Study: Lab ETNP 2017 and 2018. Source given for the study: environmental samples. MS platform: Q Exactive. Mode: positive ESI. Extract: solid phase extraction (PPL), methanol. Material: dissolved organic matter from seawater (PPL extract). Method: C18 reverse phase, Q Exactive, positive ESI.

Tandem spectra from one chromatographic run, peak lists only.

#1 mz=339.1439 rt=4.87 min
'145.1012': 51; '159.0805': 54; '173.0961': 77;
'187.1116': 65; '201.0908': 72; '215.1068': 97;
'219.1003': 59; '229.1221': 59; '233.1163': 76;
'243.1011': 73; '257.1176': 48; '261.1130': 92;
'275.1280': 81; '279.1266': 61; '293.1400': 51;
'303.1228': 61; '307.1265': 78; '321.1357': 100

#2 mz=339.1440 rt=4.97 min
'145.1013': 47; '159.0805': 44; '168.1018': 43;
'173.0961': 69; '187.1114': 44; '196.0967': 100;
'201.0910': 63; '215.1069': 71; '219.1017': 43;
'229.1220': 43; '233.1176': 59; '243.1010': 48;
'261.1130': 61; '275.1280': 69; '293.1389': 57;
'303.1231': 50; '307.1254': 51; '321.1346': 71

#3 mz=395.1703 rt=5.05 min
'229.1225': 67; '243.1011': 66; '257.1174': 88;
'271.0982': 67; '271.1312': 75; '285.1132': 68;
'289.1082': 66; '299.1279': 85; '303.1245': 63;
'313.1442': 69; '317.1033': 83; '317.1412': 71;
'331.1545': 82; '345.1350': 62; '359.1506': 83;
'363.1576': 59; '377.1639': 96; '395.1757': 100

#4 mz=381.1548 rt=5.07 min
'173.0961': 45; '215.1067': 51; '229.1221': 57;
'239.1075': 43; '243.1014': 52; '257.1169': 69;
'271.1334': 42; '275.1283': 46; '285.1128': 59;
'289.1093': 43; '303.1239': 76; '317.1391': 69;
'331.1198': 54; '335.1508': 46; '345.1336': 55;
'349.1367': 65; '363.1473': 78; '381.1592': 100

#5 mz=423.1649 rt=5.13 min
'199.1119': 34; '211.1126': 39; '215.1069': 35;
'229.1218': 35; '239.1073': 35; '257.1183': 41;
'281.1173': 36; '285.1132': 39; '299.1280': 64;
'327.1232': 62; '331.1195': 50; '345.1348': 58;
'359.1499': 60; '363.1469': 35; '387.1441': 54;
'391.1463': 55; '405.1563': 62; '423.1708': 100

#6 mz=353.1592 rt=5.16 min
'173.0962': 55; '201.0909': 60; '215.1067': 74;
'229.0865': 51; '229.1226': 67; '247.0947': 56;
'247.1328': 69; '257.1167': 61; '261.1102': 50;
'275.0919': 61; '275.1285': 68; '289.1438': 86;
'307.1178': 50; '307.1548': 54; '317.1389': 65;
'321.1414': 57; '335.1513': 100; '353.1638': 68

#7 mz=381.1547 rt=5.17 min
'187.1119': 39; '201.0912': 43; '215.1066': 61;
'229.1218': 46; '243.1017': 40; '257.1175': 56;
'271.1332': 42; '275.1283': 38; '285.1125': 62;
'299.1282': 40; '303.1238': 64; '317.1393': 59;
'331.1210': 40; '335.1501': 37; '345.1328': 43;
'349.1357': 60; '363.1460': 69; '381.1578': 100

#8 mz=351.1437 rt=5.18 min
'157.1014': 40; '185.0962': 35; '203.1064': 40;
'227.1067': 47; '231.1004': 38; '241.1223': 37;
'245.1161': 57; '259.1342': 38; '273.1134': 61;
'287.1291': 56; '291.1272': 34; '305.1404': 47;
'315.1237': 37; '315.1604': 36; '319.1276': 44;
'333.1360': 68; '333.1746': 32; '351.1487': 100

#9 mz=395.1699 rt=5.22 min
'201.0909': 64; '211.1118': 60; '215.1062': 75;
'229.1218': 68; '239.1074': 66; '253.1235': 62;
'257.1172': 87; '271.0970': 66; '271.1330': 68;
'285.1122': 72; '299.1279': 100; '313.1438': 68;
'317.1392': 81; '331.1545': 95; '345.1349': 59;
'359.1497': 73; '363.1548': 65; '377.1640': 92

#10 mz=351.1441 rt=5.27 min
'173.0960': 28; '185.0964': 35; '199.1119': 28;
'203.1060': 30; '213.0914': 29; '227.1072': 37;
'231.1008': 37; '245.1177': 43; '259.1336': 32;
'273.1130': 43; '287.1285': 44; '291.1259': 31;
'305.1398': 36; '315.1595': 32; '319.1239': 36;
'333.1346': 50; '333.1714': 29; '351.1467': 100

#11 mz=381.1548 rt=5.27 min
'173.0962': 49; '201.0906': 41; '215.1070': 55;
'229.1222': 56; '243.1014': 52; '257.1173': 67;
'271.1335': 40; '275.1283': 48; '285.1126': 59;
'303.1245': 69; '317.1393': 67; '321.1356': 40;
'331.1187': 47; '335.1493': 39; '345.1337': 48;
'349.1347': 59; '363.1458': 84; '381.1570': 100

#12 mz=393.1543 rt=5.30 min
'157.1016': 26; '185.0962': 26; '213.0912': 27;
'227.1064': 31; '241.1227': 31; '269.1176': 31;
'273.1131': 29; '283.1331': 29; '287.1281': 31;
'297.1128': 29; '315.1234': 45; '329.1391': 29;
'333.1364': 26; '347.1500': 34; '357.1331': 28;
'361.1321': 35; '375.1433': 54; '393.1581': 100

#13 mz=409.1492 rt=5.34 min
'215.1057': 36; '243.1021': 37; '257.1169': 53;
'271.0978': 42; '271.1319': 44; '285.1122': 59;
'285.1483': 41; '299.1288': 37; '303.1235': 40;
'313.1073': 52; '313.1437': 48; '331.1179': 56;
'331.1529': 38; '345.1336': 55; '363.1446': 38;
'377.1238': 40; '391.1336': 57; '409.1453': 100

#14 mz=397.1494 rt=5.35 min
'189.0913': 39; '213.0914': 48; '227.1071': 56;
'231.1019': 51; '245.1175': 48; '257.1179': 39;
'259.0969': 56; '273.1127': 65; '287.1283': 46;
'291.1229': 41; '301.1069': 61; '301.1432': 51;
'319.1183': 73; '333.1341': 50; '347.1129': 48;
'365.1271': 42; '379.1344': 50; '397.1448': 100

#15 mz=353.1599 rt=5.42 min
'159.0804': 57; '173.0960': 72; '187.1119': 77;
'201.0913': 62; '215.1068': 90; '229.1224': 86;
'233.1165': 56; '247.0959': 56; '247.1334': 60;
'257.1174': 88; '261.1111': 56; '275.1283': 100;
'289.1439': 94; '307.1550': 61; '317.1392': 78;
'321.1361': 56; '335.1505': 97; '353.1627': 95

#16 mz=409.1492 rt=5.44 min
'197.0959': 33; '201.0913': 31; '215.1074': 34;
'243.1024': 33; '257.1172': 39; '271.0962': 36;
'271.1328': 32; '285.1127': 46; '285.1486': 42;
'299.1280': 41; '313.1073': 42; '313.1442': 40;
'331.1184': 50; '331.1556': 33; '373.1681': 34;
'391.1309': 41; '391.1843': 42; '409.1461': 100

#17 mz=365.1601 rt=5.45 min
'171.1168': 44; '199.1120': 44; '203.1069': 35;
'213.0919': 42; '227.1062': 49; '241.1223': 59;
'245.1174': 51; '259.1332': 45; '269.1176': 37;
'287.1287': 53; '301.1441': 63; '305.1411': 36;
'315.1245': 49; '319.1549': 46; '329.1385': 47;
'333.1389': 45; '347.1512': 78; '365.1621': 100

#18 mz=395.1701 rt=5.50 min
'185.0959': 56; '229.1221': 63; '239.1070': 54;
'243.1020': 53; '257.1171': 72; '271.1327': 79;
'285.1122': 61; '299.1282': 78; '303.1238': 52;
'313.1439': 60; '317.1021': 56; '317.1396': 96;
'331.1541': 79; '345.1346': 63; '359.1496': 78;
'363.1515': 60; '377.1618': 95; '395.1740': 100

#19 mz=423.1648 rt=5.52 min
'215.1073': 40; '225.0915': 48; '239.1075': 61;
'257.1165': 42; '271.1324': 44; '281.1177': 41;
'285.1128': 53; '299.1281': 65; '313.1074': 47;
'313.1439': 44; '327.1233': 58; '345.1349': 67;
'359.1498': 53; '373.1275': 45; '387.1418': 49;
'391.1452': 48; '405.1546': 80; '423.1706': 100

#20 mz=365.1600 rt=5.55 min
'171.1169': 36; '199.1120': 38; '213.0910': 37;
'217.1227': 33; '227.1063': 46; '231.1010': 33;
'241.1229': 51; '245.1172': 35; '259.1323': 35;
'269.1175': 43; '287.1284': 67; '301.1438': 60;
'305.1402': 37; '319.1552': 46; '329.1390': 42;
'333.1421': 40; '347.1498': 79; '365.1627': 100

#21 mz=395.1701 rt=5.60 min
'211.1124': 47; '215.1064': 60; '229.1228': 64;
'257.1168': 64; '271.1334': 76; '275.1286': 50;
'285.1128': 49; '289.1076': 51; '289.1438': 53;
'299.1281': 79; '303.1237': 53; '317.1389': 100;
'331.1541': 71; '345.1348': 55; '359.1497': 53;
'363.1508': 55; '377.1615': 92; '395.1744': 82

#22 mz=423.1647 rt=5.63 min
'215.1067': 36; '227.1070': 34; '239.1074': 39;
'253.1230': 30; '257.1170': 30; '267.1025': 32;
'271.1338': 34; '285.1137': 44; '299.1289': 56;
'327.1238': 40; '345.1350': 54; '359.1507': 40;
'363.1450': 32; '373.1261': 31; '387.1399': 32;
'391.1411': 42; '405.1505': 40; '423.1692': 100

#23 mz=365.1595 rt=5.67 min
'199.1113': 45; '217.1219': 36; '227.1068': 53;
'241.1227': 59; '255.1022': 40; '255.1367': 38;
'259.1331': 43; '269.1173': 40; '273.1129': 44;
'287.1286': 65; '301.1440': 62; '305.1402': 37;
'315.1234': 37; '319.1548': 60; '329.1385': 44;
'333.1392': 42; '347.1504': 78; '365.1628': 100

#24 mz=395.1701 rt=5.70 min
'215.1068': 60; '229.1227': 69; '239.1072': 51;
'253.1233': 52; '257.1166': 73; '271.1330': 78;
'285.1125': 57; '299.1281': 78; '313.1437': 54;
'317.1386': 100; '331.1546': 71; '335.1506': 51;
'345.1350': 61; '349.1657': 50; '359.1494': 62;
'363.1505': 61; '377.1612': 82; '395.1740': 85

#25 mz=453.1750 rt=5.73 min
'114.0914': 70; '215.1067': 61; '251.1075': 64;
'255.1022': 72; '269.1168': 72; '283.1328': 86;
'287.1285': 73; '297.1116': 69; '311.1276': 79;
'315.1235': 62; '329.1380': 81; '343.1193': 86;
'357.1331': 100; '375.1444': 93; '389.8109': 83;
'403.1353': 65; '421.1538': 71; '435.1616': 71

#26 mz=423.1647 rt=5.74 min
'173.0961': 28; '185.0963': 28; '229.1223': 27;
'239.1072': 38; '253.1228': 28; '257.1180': 36;
'267.1032': 28; '281.1170': 28; '285.1118': 34;
'299.1282': 43; '317.1392': 30; '327.1232': 47;
'345.1343': 51; '359.1491': 36; '373.1287': 38;
'391.1425': 34; '405.1497': 43; '423.1679': 100

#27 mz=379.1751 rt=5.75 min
'157.1012': 56; '213.0913': 61; '213.1276': 57;
'227.1069': 79; '241.1221': 78; '255.1015': 77;
'255.1383': 66; '273.1134': 63; '283.1329': 68;
'287.1285': 63; '301.1077': 63; '301.1440': 78;
'315.1238': 55; '315.1593': 78; '343.1543': 78;
'361.1275': 55; '361.1660': 97; '379.1783': 100

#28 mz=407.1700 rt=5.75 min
'157.1016': 35; '215.1075': 32; '227.1070': 44;
'241.1228': 53; '255.1385': 38; '265.1225': 33;
'269.1175': 52; '283.1335': 47; '301.1443': 38;
'311.1277': 48; '315.1231': 37; '329.1390': 56;
'343.1550': 43; '347.1515': 35; '357.1349': 37;
'375.1495': 43; '389.1613': 69; '407.1733': 100

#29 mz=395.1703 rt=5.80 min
'211.1121': 54; '215.1066': 60; '229.1223': 65;
'243.1013': 52; '243.1382': 50; '257.1169': 73;
'271.1330': 81; '285.1130': 50; '299.1281': 92;
'303.1239': 49; '313.1440': 51; '317.1396': 83;
'331.1543': 75; '345.1342': 70; '359.1494': 69;
'363.1471': 52; '377.1603': 92; '395.1733': 100

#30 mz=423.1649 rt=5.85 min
'239.1067': 37; '241.1225': 33; '253.1228': 37;
'257.1170': 35; '271.0974': 31; '271.1330': 37;
'285.1124': 54; '299.1282': 49; '313.1080': 31;
'317.1391': 35; '327.1235': 49; '331.1202': 32;
'345.1342': 58; '359.1499': 37; '363.1495': 38;
'391.1424': 66; '405.1499': 49; '423.1678': 100

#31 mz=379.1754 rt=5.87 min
'171.1170': 48; '199.1122': 51; '213.0916': 47;
'215.1076': 46; '227.1072': 66; '241.1219': 60;
'255.1025': 51; '255.1382': 57; '273.1133': 59;
'273.1455': 50; '283.1334': 61; '287.1287': 49;
'301.1074': 58; '301.1442': 77; '315.1594': 66;
'343.1540': 59; '361.1666': 100; '379.1782': 94

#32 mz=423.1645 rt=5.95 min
'215.1069': 34; '227.1074': 39; '239.1077': 39;
'243.1009': 40; '253.1236': 37; '257.1170': 49;
'271.1331': 39; '285.1123': 44; '299.1279': 42;
'313.1071': 35; '313.1436': 37; '317.1389': 37;
'327.1228': 55; '345.1337': 62; '359.1499': 37;
'373.1271': 38; '405.1490': 49; '423.1693': 100

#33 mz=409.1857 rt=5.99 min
'211.1128': 60; '239.1075': 62; '243.1018': 76;
'257.1176': 58; '271.1012': 65; '271.1325': 75;
'285.1129': 83; '285.1490': 81; '299.1282': 63;
'313.1083': 58; '313.1438': 93; '317.1391': 73;
'331.1176': 84; '331.1544': 98; '359.1506': 71;
'373.1662': 61; '391.1797': 90; '409.1891': 100

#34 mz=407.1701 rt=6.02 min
'227.1081': 41; '241.1227': 43; '255.1024': 32;
'255.1380': 45; '269.1177': 44; '283.1328': 46;
'297.1124': 33; '301.1443': 35; '311.1280': 41;
'329.1389': 67; '343.1545': 40; '347.1501': 41;
'357.1334': 37; '361.1662': 31; '371.1488': 37;
'375.1472': 45; '389.1575': 69; '407.1729': 100

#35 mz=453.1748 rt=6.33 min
'95.0493': 31; '227.1073': 41; '241.1219': 42;
'255.1026': 36; '269.1181': 50; '297.1124': 39;
'297.1490': 36; '311.1280': 34; '315.1234': 48;
'329.1388': 45; '339.1227': 34; '343.1178': 39;
'357.1328': 61; '357.1711': 43; '375.1432': 53;
'403.1366': 40; '435.1569': 33; '453.1787': 100

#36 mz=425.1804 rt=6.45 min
'213.0918': 54; '215.1070': 52; '227.1067': 69;
'241.1237': 61; '255.1016': 59; '269.1175': 77;
'273.1123': 54; '287.1278': 79; '297.1122': 51;
'301.1075': 58; '301.1435': 80; '315.1226': 89;
'329.1384': 100; '347.1491': 96; '361.1653': 52;
'375.1445': 79; '407.1722': 63; '425.1858': 66

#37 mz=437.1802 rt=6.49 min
'239.1078': 56; '253.1240': 73; '257.1172': 53;
'271.1331': 63; '281.1177': 60; '285.1122': 66;
'299.1280': 78; '313.1433': 76; '327.1229': 75;
'331.1556': 63; '341.1388': 69; '345.1320': 54;
'359.1490': 100; '377.1613': 58; '387.1421': 70;
'391.1770': 59; '405.1549': 68; '419.1647': 75

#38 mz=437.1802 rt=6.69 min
'173.0963': 49; '211.1124': 66; '229.1223': 49;
'239.1083': 51; '253.1229': 60; '257.1164': 50;
'267.1384': 52; '271.1335': 64; '281.1175': 68;
'299.1280': 96; '313.1443': 78; '327.1230': 71;
'331.1549': 50; '341.1383': 76; '345.1339': 60;
'359.1497': 100; '405.1547': 55; '419.1646': 64

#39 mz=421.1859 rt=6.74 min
'211.1114': 33; '227.1072': 30; '241.1230': 32;
'255.1384': 42; '265.1247': 31; '269.1178': 37;
'283.1332': 43; '297.1491': 45; '311.1283': 37;
'315.1597': 36; '325.1438': 49; '343.1548': 59;
'357.1700': 46; '371.1495': 35; '385.1619': 31;
'389.1634': 32; '403.1739': 53; '421.1888': 100

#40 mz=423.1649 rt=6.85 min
'173.0964': 23; '199.1124': 22; '211.1125': 22;
'215.1076': 23; '229.1227': 22; '257.1170': 27;
'271.1335': 28; '285.1126': 28; '285.1486': 24;
'313.1074': 22; '313.1438': 26; '327.1596': 36;
'331.1190': 24; '345.1331': 32; '345.1707': 25;
'373.1688': 25; '405.1977': 25; '423.1614': 100

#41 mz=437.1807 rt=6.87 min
'197.0967': 25; '211.1122': 29; '225.1281': 25;
'239.1071': 27; '253.1232': 29; '271.1331': 26;
'281.1172': 26; '285.1120': 27; '299.1281': 41;
'313.1436': 29; '317.1390': 25; '327.1232': 29;
'327.1600': 26; '341.1386': 32; '341.1689': 26;
'359.1491': 42; '405.1523': 25; '437.1849': 100

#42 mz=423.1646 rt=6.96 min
'215.1072': 25; '225.1282': 22; '239.1077': 28;
'243.1024': 22; '253.1232': 23; '271.0977': 22;
'271.1319': 24; '285.1125': 34; '285.1489': 24;
'299.1276': 27; '303.1236': 24; '313.1072': 23;
'317.1386': 28; '327.1593': 38; '345.1344': 27;
'345.1687': 26; '405.1976': 23; '423.1603': 100

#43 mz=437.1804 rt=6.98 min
'173.0965': 29; '211.1132': 27; '239.1078': 30;
'253.1230': 33; '257.1180': 27; '271.1334': 31;
'281.1175': 31; '299.1279': 42; '313.1435': 32;
'327.1227': 36; '331.1541': 28; '341.1391': 29;
'345.1331': 27; '359.1469': 40; '377.1600': 26;
'387.1383': 27; '405.1540': 28; '437.1860': 100

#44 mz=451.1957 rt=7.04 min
'225.1279': 50; '239.1081': 47; '253.1237': 55;
'271.1334': 58; '281.1172': 55; '285.1457': 43;
'295.1331': 72; '299.1278': 48; '313.1437': 66;
'327.1598': 57; '331.1547': 44; '341.1382': 54;
'355.1539': 65; '359.1513': 46; '373.1646': 61;
'401.1586': 56; '433.1854': 47; '451.2025': 100

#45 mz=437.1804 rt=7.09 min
'189.0905': 24; '211.1122': 30; '239.1072': 26;
'241.1229': 28; '253.1227': 29; '271.1333': 36;
'281.1174': 29; '299.1278': 43; '313.1435': 27;
'327.1227': 32; '341.1379': 30; '341.1757': 26;
'345.1331': 27; '359.1489': 38; '387.1404': 26;
'405.1513': 30; '419.1634': 24; '437.1841': 100

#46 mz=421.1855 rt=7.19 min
'157.1016': 55; '211.1128': 59; '227.1070': 68;
'255.1383': 65; '265.1229': 54; '269.1177': 71;
'283.1331': 89; '297.1488': 89; '311.1277': 54;
'315.1589': 65; '325.1438': 76; '329.1385': 72;
'343.1545': 100; '357.1704': 57; '361.1660': 56;
'371.1474': 65; '389.1611': 67; '403.1711': 84

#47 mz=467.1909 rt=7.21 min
'107.0855': 20; '109.0648': 18; '119.0857': 19;
'159.0806': 20; '177.0913': 20; '227.1066': 22;
'253.1228': 20; '269.1176': 20; '283.1331': 22;
'287.1283': 20; '297.1482': 19; '311.1282': 21;
'325.1433': 20; '329.1386': 30; '357.1326': 22;
'371.1463': 21; '449.1741': 23; '467.1971': 100

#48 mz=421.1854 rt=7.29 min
'213.0923': 51; '223.1125': 51; '227.1070': 52;
'241.1221': 52; '265.1224': 49; '269.1550': 45;
'283.1330': 76; '297.1487': 61; '301.1441': 53;
'311.1277': 53; '315.1591': 73; '325.1433': 83;
'343.1539': 100; '357.1695': 48; '361.1655': 49;
'371.1472': 62; '389.1613': 55; '403.1703': 60

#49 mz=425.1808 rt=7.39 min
'173.0957': 48; '185.0961': 50; '215.1072': 46;
'227.1074': 60; '241.1228': 60; '245.1172': 65;
'255.1024': 46; '269.1175': 51; '273.1123': 60;
'287.1281': 82; '301.1435': 53; '315.1227': 64;
'315.1595': 50; '329.1377': 53; '329.1747': 54;
'333.1334': 53; '347.1494': 74; '425.1851': 100

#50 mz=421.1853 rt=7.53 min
'223.1141': 21; '227.1079': 18; '255.1383': 24;
'269.1175': 22; '269.1526': 19; '283.1331': 31;
'297.1484': 19; '301.1435': 19; '311.1277': 24;
'315.1590': 20; '325.1436': 24; '329.1384': 25;
'343.1540': 35; '361.1660': 22; '371.1493': 20;
'389.1571': 27; '403.1712': 33; '421.1898': 100

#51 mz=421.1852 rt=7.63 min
'171.1167': 22; '241.1238': 26; '243.1385': 21;
'255.1381': 32; '265.1224': 21; '269.1174': 32;
'283.1332': 36; '297.1484': 25; '311.1279': 28;
'315.1588': 27; '325.1435': 27; '329.1387': 25;
'343.1545': 37; '361.1651': 22; '375.1788': 22;
'389.1564': 35; '403.1718': 37; '421.1909': 100

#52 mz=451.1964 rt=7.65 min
'157.1003': 69; '173.0964': 67; '225.1270': 64;
'253.1232': 75; '267.1016': 61; '267.1371': 82;
'271.1331': 68; '281.1176': 79; '285.1483': 71;
'295.1336': 71; '299.1283': 66; '299.1645': 58;
'313.1440': 85; '327.1598': 57; '341.1389': 87;
'355.1555': 73; '355.1916': 55; '373.1642': 100

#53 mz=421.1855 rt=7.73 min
'171.1171': 19; '197.1323': 21; '223.1137': 20;
'241.1231': 26; '255.1384': 30; '269.1173': 27;
'283.1330': 35; '297.1492': 27; '301.1436': 25;
'311.1277': 25; '315.1593': 21; '325.1433': 23;
'329.1380': 24; '343.1544': 33; '361.1651': 22;
'389.1588': 25; '403.1689': 27; '421.1895': 100

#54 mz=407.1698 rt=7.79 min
'227.1064': 21; '241.1225': 31; '255.1377': 26;
'259.1323': 22; '269.1173': 27; '283.1332': 21;
'283.1678': 24; '297.1487': 23; '311.1279': 24;
'311.1642': 22; '315.1231': 22; '329.1385': 24;
'329.1755': 28; '347.1484': 28; '357.1714': 23;
'375.1403': 26; '389.1986': 24; '407.1664': 100

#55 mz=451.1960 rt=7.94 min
'107.0857': 60; '145.1011': 63; '171.1170': 57;
'229.1231': 56; '253.1226': 81; '255.1383': 58;
'267.1377': 67; '281.1174': 69; '299.1652': 60;
'313.1437': 100; '327.1603': 59; '341.1382': 77;
'345.1678': 74; '355.1917': 69; '359.1488': 84;
'373.1624': 76; '401.1602': 68; '433.1856': 63

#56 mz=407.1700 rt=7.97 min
'157.1013': 21; '227.1071': 29; '241.1226': 25;
'255.1382': 22; '269.1182': 30; '269.1534': 24;
'287.1283': 26; '297.1488': 23; '301.1443': 22;
'311.1640': 27; '315.1225': 26; '315.1595': 28;
'329.1379': 28; '329.1753': 37; '357.1711': 27;
'375.1865': 21; '389.1983': 34; '407.1661': 100

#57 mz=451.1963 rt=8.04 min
'157.1013': 63; '225.1279': 59; '239.1438': 67;
'253.1225': 68; '281.1174': 62; '281.1536': 65;
'285.1491': 73; '295.1334': 68; '299.1283': 77;
'313.1437': 71; '327.1598': 68; '341.1368': 66;
'341.1767': 69; '355.1542': 62; '359.1494': 58;
'373.1638': 100; '401.1584': 60; '433.1859': 62

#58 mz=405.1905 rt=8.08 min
'119.0856': 52; '173.0964': 53; '225.1284': 72;
'239.1077': 59; '253.1240': 74; '267.1377': 79;
'281.1538': 76; '285.1485': 69; '295.1330': 55;
'299.1646': 77; '309.1484': 53; '313.1439': 64;
'327.1595': 100; '341.1752': 55; '345.1702': 61;
'359.1858': 58; '373.1676': 67; '387.1779': 71

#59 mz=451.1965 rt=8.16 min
'145.1013': 16; '157.1015': 20; '177.0916': 14;
'189.0911': 20; '211.1125': 16; '225.1281': 14;
'253.1238': 20; '285.1125': 15; '295.1341': 22;
'313.1443': 21; '327.1592': 22; '341.1385': 20;
'341.1755': 14; '355.1537': 15; '359.1503': 15;
'373.1641': 23; '401.1971': 18; '451.2021': 100

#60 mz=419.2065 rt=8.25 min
'119.0857': 33; '183.1174': 35; '209.1333': 35;
'211.1121': 41; '225.1278': 40; '239.1076': 36;
'253.1225': 41; '295.1334': 36; '299.1288': 33;
'299.1647': 38; '309.1482': 40; '327.1580': 44;
'341.1392': 39; '341.1756': 58; '355.1905': 33;
'387.1812': 38; '401.1959': 44; '419.2092': 100

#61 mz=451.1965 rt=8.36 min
'107.0857': 17; '119.0856': 17; '123.0806': 17;
'197.0962': 17; '199.1115': 17; '253.1226': 17;
'257.1177': 17; '267.1380': 18; '281.1537': 18;
'285.1485': 19; '299.1271': 20; '313.1433': 19;
'327.1599': 17; '341.1400': 17; '355.1918': 20;
'359.1491': 20; '373.1644': 19; '451.2000': 100

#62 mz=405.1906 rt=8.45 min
'157.1015': 17; '225.1284': 23; '239.1428': 25;
'253.1224': 24; '257.1539': 20; '267.1377': 23;
'285.1485': 21; '295.1334': 20; '299.1645': 19;
'309.1481': 22; '313.1430': 18; '327.1595': 37;
'345.1705': 19; '355.1544': 23; '359.1859': 20;
'373.1666': 25; '387.1799': 18; '405.1939': 100

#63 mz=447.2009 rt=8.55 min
'119.0855': 9; '145.1015': 10; '147.0802': 10;
'157.1016': 10; '171.1166': 12; '177.0913': 12;
'197.1327': 12; '209.1335': 10; '239.1429': 11;
'281.1538': 12; '309.1484': 12; '341.1740': 10;
'355.1537': 10; '369.1691': 16; '387.1790': 10;
'397.1628': 11; '415.1733': 11; '447.2054': 100

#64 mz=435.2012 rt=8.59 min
'107.0855': 18; '109.0650': 17; '177.0913': 17;
'197.1326': 20; '215.1073': 18; '237.1271': 17;
'241.1227': 18; '255.1382': 19; '283.1330': 26;
'297.1488': 25; '311.1641': 22; '325.1432': 25;
'329.1741': 17; '343.1543': 21; '357.1683': 24;
'385.1656': 22; '403.1750': 19; '435.2075': 100

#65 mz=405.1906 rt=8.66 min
'225.1272': 21; '239.1429': 27; '243.1386': 21;
'253.1226': 25; '267.1384': 33; '281.1536': 25;
'285.1480': 28; '295.1332': 23; '299.1649': 24;
'313.1437': 32; '313.1802': 21; '327.1585': 26;
'331.1541': 22; '345.1689': 29; '359.1866': 21;
'373.1645': 34; '387.1767': 39; '405.1938': 100

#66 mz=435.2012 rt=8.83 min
'95.0856': 14; '109.0649': 16; '119.0857': 19;
'237.1276': 17; '241.1235': 15; '269.1170': 15;
'269.1534': 18; '283.1332': 18; '283.1698': 15;
'297.1485': 26; '315.1592': 19; '343.1543': 17;
'357.1685': 17; '357.2070': 15; '375.1811': 16;
'385.1644': 16; '403.1761': 14; '435.2065': 100

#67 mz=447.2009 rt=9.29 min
'93.0701': 14; '105.0701': 12; '107.0854': 11;
'109.0649': 11; '119.0856': 14; '121.1016': 14;
'135.0806': 15; '223.1476': 11; '225.1279': 14;
'253.1229': 12; '267.1371': 13; '281.1544': 14;
'309.1487': 12; '337.1798': 12; '351.1956': 11;
'355.1538': 12; '369.1674': 12; '447.1988': 100

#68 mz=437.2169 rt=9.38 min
'107.0857': 16; '109.0649': 19; '121.1012': 18;
'133.1012': 17; '215.1072': 16; '239.1437': 15;
'253.1218': 18; '267.1374': 17; '285.1491': 15;
'299.1637': 20; '313.1439': 15; '327.1590': 23;
'345.1703': 14; '359.1859': 17; '361.1992': 20;
'387.1804': 20; '405.1916': 29; '437.2223': 100

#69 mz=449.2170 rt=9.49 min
'107.0856': 48; '119.0856': 57; '121.0649': 46;
'121.1017': 45; '133.1013': 48; '145.1014': 48;
'157.1014': 49; '173.0963': 47; '209.1326': 56;
'251.1441': 61; '279.1382': 50; '283.1695': 48;
'293.1540': 51; '311.1646': 57; '343.1898': 48;
'353.1745': 53; '371.1840': 62; '417.1891': 100

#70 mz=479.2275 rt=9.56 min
'95.0857': 100; '105.0701': 63; '107.0855': 90;
'109.0647': 80; '119.0858': 84; '133.1013': 73;
'145.1017': 73; '159.1171': 94; '175.1125': 71;
'185.0959': 68; '191.1067': 68; '203.1072': 68;
'211.1124': 73; '295.1327': 73; '309.1483': 67;
'351.1589': 73; '369.1679': 73; '429.1900': 74

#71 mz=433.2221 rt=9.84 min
'93.0698': 60; '95.0857': 85; '105.0701': 58;
'107.0856': 72; '119.0857': 73; '121.0649': 64;
'121.1012': 86; '133.1012': 67; '135.0806': 59;
'145.1012': 69; '147.1166': 60; '171.1169': 56;
'211.1120': 64; '211.1483': 56; '341.1755': 60;
'355.1920': 100; '383.1847': 59; '401.1975': 84

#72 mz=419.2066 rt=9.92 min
'95.0857': 13; '109.0649': 12; '119.0858': 11;
'133.1012': 16; '171.1167': 14; '173.0961': 12;
'187.1115': 12; '211.1485': 11; '281.1535': 14;
'295.1685': 11; '299.1654': 12; '309.1480': 12;
'327.1588': 14; '341.1743': 13; '369.2069': 12;
'387.1782': 12; '404.0586': 11; '419.2035': 100

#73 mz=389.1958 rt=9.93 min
'119.0854': 17; '133.1010': 16; '145.1013': 16;
'157.1013': 16; '159.1169': 16; '187.1119': 16;
'209.1328': 18; '227.1430': 15; '255.1384': 15;
'283.1694': 19; '297.1487': 18; '311.1649': 22;
'311.2005': 15; '329.1752': 21; '357.1685': 21;
'357.2038': 22; '371.2220': 16; '389.1933': 100

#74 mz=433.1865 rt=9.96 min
'95.0494': 46; '95.0857': 71; '105.0699': 65;
'107.0854': 67; '109.0652': 46; '109.1014': 49;
'119.0858': 100; '121.1012': 51; '145.1015': 50;
'159.1171': 61; '163.0750': 47; '169.1007': 48;
'207.1177': 47; '213.1268': 47; '239.1428': 51;
'323.1643': 51; '355.1913': 51; '401.1952': 62

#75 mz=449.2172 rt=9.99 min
'95.0858': 13; '107.0854': 11; '109.0649': 15;
'109.1013': 11; '119.0856': 10; '121.1012': 13;
'123.0804': 11; '133.1008': 11; '135.0804': 13;
'145.1015': 12; '147.1165': 11; '153.0913': 12;
'159.1170': 11; '161.0967': 10; '297.1484': 12;
'311.2008': 11; '371.1842': 10; '449.2146': 100

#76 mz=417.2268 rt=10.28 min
'81.0700': 17; '95.0855': 17; '107.0854': 15;
'121.1010': 17; '123.0806': 14; '133.1012': 18;
'145.1013': 16; '147.1167': 16; '157.1009': 12;
'159.1165': 15; '161.0966': 13; '209.1340': 13;
'223.1483': 12; '325.1811': 16; '339.1953': 14;
'339.2329': 14; '385.2044': 12; '417.2299': 100
